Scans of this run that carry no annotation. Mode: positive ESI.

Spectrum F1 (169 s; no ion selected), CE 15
mass_to_charge: [87.044,89.060,105.070,106.065,117.091,133.086,177.112,196.145,221.138,227.200,283.263,311.294,337.105,365.135,413.265,441.297,582.272,679.510,701.493,1080.796,1124.825,1168.848]
int: [198,999,178,112,155,796,456,126,168,140,223,230,303,368,292,249,140,128,117,111,107,105]

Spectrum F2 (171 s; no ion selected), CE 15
mass_to_charge: [87.044,89.060,105.070,106.065,117.091,133.086,177.112,196.144,221.138,227.200,283.263,309.279,311.294,337.105,365.136,413.267,441.298,582.273,679.512,701.492,1080.797,1168.850]
int: [190,999,162,120,144,887,413,122,163,130,214,118,235,286,380,255,298,120,137,118,117,108]

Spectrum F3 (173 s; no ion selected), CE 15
mass_to_charge: [87.044,89.060,105.070,106.065,117.091,133.086,177.112,196.144,221.138,227.201,283.263,309.280,311.295,337.104,365.136,413.266,441.297,582.274,679.513,701.493,927.662,1080.799]
int: [178,999,163,123,156,917,461,126,199,132,214,141,235,282,401,258,261,134,160,107,111,108]

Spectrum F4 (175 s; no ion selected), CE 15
mass_to_charge: [87.044,89.060,105.070,106.065,117.091,133.086,177.112,186.058,196.145,221.139,227.201,283.263,309.278,311.295,337.104,365.136,413.266,441.297,582.273,679.512,701.494,1124.826]
int: [201,999,174,128,167,998,503,119,170,171,129,285,129,280,344,439,282,291,123,151,118,109]

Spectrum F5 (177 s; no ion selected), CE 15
mass_to_charge: [87.044,89.060,105.070,106.065,117.091,133.086,177.112,186.058,196.145,221.138,227.200,283.263,309.278,311.295,337.105,365.136,413.265,441.298,582.274,679.511,701.493,992.743]
int: [242,999,172,115,171,963,488,125,147,180,148,248,147,263,302,464,250,286,128,145,111,114]

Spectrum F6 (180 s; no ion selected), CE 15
mass_to_charge: [87.044,89.060,105.070,106.065,117.091,133.086,177.112,196.144,221.138,227.201,283.264,309.279,311.294,337.105,365.136,413.266,441.296,679.512,701.493,927.660,1080.800,1168.851]
int: [190,999,181,110,155,885,424,162,184,130,220,107,220,284,389,280,253,130,112,113,109,100]

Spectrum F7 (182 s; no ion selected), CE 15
mass_to_charge: [87.044,89.060,105.070,106.066,117.091,133.086,177.112,196.144,221.138,227.201,283.263,309.279,311.294,337.104,365.135,413.266,441.297,582.273,679.510,701.492,1036.772,1124.826]
int: [246,999,177,107,135,983,449,147,166,147,269,142,277,295,379,346,288,122,156,126,107,120]

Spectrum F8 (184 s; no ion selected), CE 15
mass_to_charge: [87.044,89.060,105.070,106.066,117.091,133.086,177.112,186.058,196.144,221.138,283.263,309.279,311.294,337.105,365.136,366.139,413.266,441.297,679.511,1080.797,1124.824,1168.849]
int: [205,999,187,127,172,921,492,125,179,183,249,132,267,334,469,125,277,234,167,134,122,136]

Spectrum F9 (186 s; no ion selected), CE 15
mass_to_charge: [87.044,89.060,105.070,106.065,117.091,133.086,177.112,196.145,221.138,227.200,283.263,309.279,311.294,337.104,365.136,413.266,441.297,582.272,679.511,927.664,992.745,1080.795]
int: [192,999,175,135,166,960,509,122,191,155,197,143,231,277,403,289,287,106,147,103,102,111]

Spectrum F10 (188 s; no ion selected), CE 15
mass_to_charge: [87.044,89.060,105.070,106.065,117.091,133.086,177.112,186.058,196.145,221.138,227.200,283.263,309.279,311.294,337.104,365.136,413.266,441.297,679.511,927.659,1036.770,1080.797]
int: [189,999,171,99,148,889,423,100,117,172,116,222,108,229,267,417,292,268,133,116,97,102]

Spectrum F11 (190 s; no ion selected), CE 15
mass_to_charge: [87.044,89.060,105.070,117.091,133.086,177.112,186.058,196.144,221.138,227.201,283.263,309.278,311.294,337.104,365.136,413.266,441.297,679.510,701.495,948.717,1080.797,1124.825]
int: [193,999,154,180,942,484,111,128,186,139,266,122,262,300,402,279,268,148,115,114,119,118]

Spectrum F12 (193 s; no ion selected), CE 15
mass_to_charge: [87.044,89.060,105.070,117.091,131.071,133.086,177.112,196.145,221.138,227.200,283.263,309.279,311.294,337.105,365.136,413.266,441.298,679.512,701.493,1036.771,1124.826,1168.851]
int: [223,999,197,160,108,935,493,139,196,133,225,133,252,316,435,299,325,153,131,118,108,108]

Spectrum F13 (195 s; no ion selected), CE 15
mass_to_charge: [87.044,89.060,105.070,117.091,133.086,177.112,221.138,227.201,283.264,309.278,311.294,337.105,365.136,413.267,441.297,679.512,701.494,927.661,1036.771,1080.798,1124.824,1168.853]
int: [214,999,203,147,922,508,178,146,228,118,259,311,427,303,359,145,140,111,118,125,118,113]

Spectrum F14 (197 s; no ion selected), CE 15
mass_to_charge: [87.044,89.060,105.070,106.065,117.091,133.086,177.112,186.058,196.144,221.138,227.201,283.263,309.279,311.294,337.105,365.136,413.266,441.297,679.511,701.493,1036.773,1124.825]
int: [217,999,160,120,181,959,449,109,124,187,110,241,146,234,324,426,288,290,139,122,112,131]

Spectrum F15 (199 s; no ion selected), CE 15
mass_to_charge: [87.044,89.060,105.070,117.091,133.086,177.112,196.145,221.138,227.200,283.263,309.279,311.294,337.105,365.136,413.266,441.298,442.301,679.512,701.495,1036.771,1124.826,1168.850]
int: [182,999,173,175,902,492,125,185,125,218,124,206,281,362,327,349,109,129,113,113,114,119]

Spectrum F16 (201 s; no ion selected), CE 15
mass_to_charge: [87.044,89.060,105.070,117.091,133.086,177.112,196.144,221.139,227.201,283.263,309.279,311.295,337.104,365.136,413.266,441.297,679.513,701.493,1036.769,1080.796,1124.824,1168.850]
int: [202,999,164,153,868,397,118,152,138,222,123,254,252,365,280,302,112,107,106,112,127,110]

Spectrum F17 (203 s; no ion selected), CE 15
mass_to_charge: [87.044,89.060,105.070,117.091,133.086,177.112,221.138,227.201,265.165,283.263,309.278,311.294,337.104,365.136,368.425,413.266,441.297,468.441,679.511,1080.801,1124.823,1168.847]
int: [205,999,162,196,932,467,173,124,116,223,117,301,239,351,140,304,326,132,116,128,131,130]

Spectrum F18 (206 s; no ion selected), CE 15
mass_to_charge: [87.044,89.060,105.070,117.091,133.086,177.112,196.145,221.138,227.201,283.263,309.279,311.294,337.104,361.193,365.135,413.266,441.297,468.440,679.512,1036.771,1080.798,1168.852]
int: [197,995,154,148,999,464,116,148,135,217,131,312,236,165,337,277,304,136,125,111,124,113]

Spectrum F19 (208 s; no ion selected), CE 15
mass_to_charge: [87.044,89.060,105.070,117.091,131.070,133.086,177.112,221.138,227.200,283.263,309.279,311.295,337.105,365.135,413.266,441.297,679.512,992.743,1036.772,1080.800,1124.822,1168.853]
int: [188,999,165,193,106,940,462,157,146,263,124,249,258,322,280,301,129,116,110,132,132,118]

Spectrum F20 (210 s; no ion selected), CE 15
mass_to_charge: [87.044,89.060,105.070,117.091,131.070,133.086,177.112,221.138,227.201,283.263,309.279,311.294,337.105,365.136,413.267,441.297,679.511,992.743,1036.772,1080.798,1124.823,1168.852]
int: [192,999,175,159,97,912,441,173,128,217,134,264,230,306,277,293,118,100,119,113,115,125]

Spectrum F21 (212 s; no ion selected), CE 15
mass_to_charge: [87.044,89.060,105.070,117.091,133.086,177.112,184.073,221.138,227.201,265.165,283.264,309.278,311.294,337.105,365.136,413.266,441.297,679.512,1036.767,1080.798,1124.824,1168.849]
int: [188,999,151,166,886,464,97,173,119,95,235,121,210,240,276,257,290,109,124,127,139,125]

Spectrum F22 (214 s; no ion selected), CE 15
mass_to_charge: [87.044,89.060,105.070,117.091,133.086,177.112,184.073,221.139,227.201,283.263,309.279,311.294,337.105,365.136,413.266,441.297,679.511,992.744,1036.772,1080.800,1124.823,1168.850]
int: [179,999,150,191,922,461,103,172,134,240,129,260,223,314,271,323,122,110,113,133,123,125]

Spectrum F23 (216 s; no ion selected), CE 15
mass_to_charge: [87.044,89.060,105.070,117.091,131.071,133.086,177.112,221.138,227.201,283.263,309.279,311.294,337.105,365.136,413.266,441.298,679.513,948.718,992.746,1080.799,1124.822,1168.851]
int: [204,999,141,167,101,943,458,197,149,260,131,257,237,353,307,339,110,113,107,137,139,125]

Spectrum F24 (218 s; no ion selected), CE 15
mass_to_charge: [87.044,89.060,105.070,117.091,133.086,177.112,184.073,221.138,227.200,283.263,309.279,311.294,312.326,337.104,365.135,413.266,441.297,679.512,1036.771,1080.798,1124.822,1168.851]
int: [200,999,120,166,877,472,138,179,127,223,135,252,236,206,310,305,332,119,127,127,134,126]

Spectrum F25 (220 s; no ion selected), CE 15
mass_to_charge: [71.086,87.044,89.060,105.070,117.091,133.086,177.112,184.074,221.138,227.201,283.263,309.279,311.295,337.105,365.136,413.266,441.298,679.511,1036.774,1080.800,1124.823,1168.852]
int: [100,222,999,157,185,958,489,165,182,143,261,138,283,228,292,291,320,123,116,136,140,137]

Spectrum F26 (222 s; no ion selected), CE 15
mass_to_charge: [87.044,89.060,105.070,117.091,133.086,177.112,184.074,221.138,227.201,283.263,309.279,311.294,337.105,365.136,413.266,441.298,679.511,992.746,1036.769,1080.798,1124.825,1168.850]
int: [202,999,115,148,877,429,152,192,121,232,133,249,187,284,301,335,118,116,146,116,157,138]

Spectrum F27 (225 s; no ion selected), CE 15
mass_to_charge: [87.044,89.060,105.070,117.091,133.086,177.112,184.073,221.138,227.201,283.263,309.279,311.295,337.105,365.136,413.266,441.298,948.719,992.745,1036.772,1080.797,1124.824,1168.851]
int: [179,999,133,167,911,448,182,163,125,234,148,230,222,297,248,261,113,117,111,148,152,136]

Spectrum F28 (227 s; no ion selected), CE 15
mass_to_charge: [87.044,89.060,105.070,117.091,133.086,177.112,184.073,221.138,227.201,283.263,309.279,311.294,337.105,338.342,365.136,413.266,441.298,679.511,992.744,1080.797,1124.823,1168.850]
int: [184,999,130,151,925,457,233,166,127,240,150,261,192,151,261,291,381,125,124,147,160,150]

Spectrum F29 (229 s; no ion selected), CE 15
mass_to_charge: [87.044,89.060,105.070,117.091,133.086,177.112,184.074,221.139,227.200,283.263,309.279,311.294,337.105,365.136,413.267,441.298,679.512,948.719,1036.770,1080.798,1124.824,1168.851]
int: [181,999,121,166,857,441,158,150,138,251,124,251,221,269,288,350,117,108,117,139,136,130]

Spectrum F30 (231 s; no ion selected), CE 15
mass_to_charge: [87.044,89.060,105.070,117.091,133.086,177.112,184.074,221.138,227.201,283.263,309.278,311.294,337.105,365.136,413.266,441.297,679.512,992.745,1036.771,1080.797,1124.826,1168.850]
int: [203,999,130,180,877,456,153,185,127,206,121,244,199,257,294,367,141,105,133,124,132,138]

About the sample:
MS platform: Waters SYNAPT G2-S
